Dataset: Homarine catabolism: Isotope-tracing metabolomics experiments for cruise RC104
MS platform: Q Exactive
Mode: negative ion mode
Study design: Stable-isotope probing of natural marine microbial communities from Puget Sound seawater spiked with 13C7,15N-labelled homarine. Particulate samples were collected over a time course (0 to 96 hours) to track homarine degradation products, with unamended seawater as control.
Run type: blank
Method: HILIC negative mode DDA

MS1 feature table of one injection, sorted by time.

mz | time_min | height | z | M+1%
131.0351 | 11.59 | 6.4e4 | - | -
108.0191 | 11.59 | 5.0e4 | - | -
144.0556 | 11.59 | 3.5e4 | - | -
93.0081 | 11.59 | 3.5e4 | - | -
90.0084 | 11.59 | 3.2e4 | - | -
193.9724 | 11.59 | 2.4e4 | - | -
255.9228 | 11.59 | 2.3e4 | 2 | 50
104.0241 | 11.59 | 2.2e4 | - | -
113.0343 | 11.59 | 2.1e4 | - | -
220.9441 | 11.59 | 2.0e4 | - | -
322.9182 | 11.59 | 1.6e4 | - | -
355.8701 | 11.59 | 1.5e4 | - | -
191.9749 | 11.61 | 7.9e4 | - | -
147.0666 | 11.61 | 3.9e4 | - | -
208.9492 | 11.61 | 3.7e4 | - | -
263.9116 | 11.61 | 3.1e4 | - | -
135.9816 | 11.61 | 3.1e4 | - | -
137.0345 | 11.61 | 2.6e4 | - | -
100.0391 | 11.61 | 2.3e4 | - | -
251.9205 | 11.61 | 1.8e4 | - | -
211.0665 | 11.61 | 1.5e4 | - | -
100.9448 | 11.61 | 1.3e4 | - | -
107.0367 | 11.61 | 1.2e4 | - | -
190.0726 | 11.61 | 1.1e4 | - | -
61.0168 | 11.64 | 8.3e4 | - | -
96.9761 | 11.64 | 6.6e4 | - | -
92.0492 | 11.64 | 3.4e4 | - | -
311.8968 | 11.64 | 2.5e4 | - | -
239.1397 | 11.64 | 1.3e4 | - | -
138.0661 | 11.66 | 3.6e4 | - | -
65.9972 | 11.66 | 2.7e4 | - | -
136.8619 | 11.66 | 2.2e4 | - | -
254.9126 | 11.66 | 1.8e4 | - | -
112.0391 | 11.66 | 1.7e4 | - | -
69.0081 | 11.66 | 1.6e4 | - | -
164.0819 | 11.66 | 1.6e4 | - | -
212.8763 | 11.66 | 1.5e4 | - | -
347.8813 | 11.66 | 1.3e4 | - | -
232.9642 | 11.66 | 1.2e4 | - | -
150.9584 | 11.67 | 3.8e4 | - | -
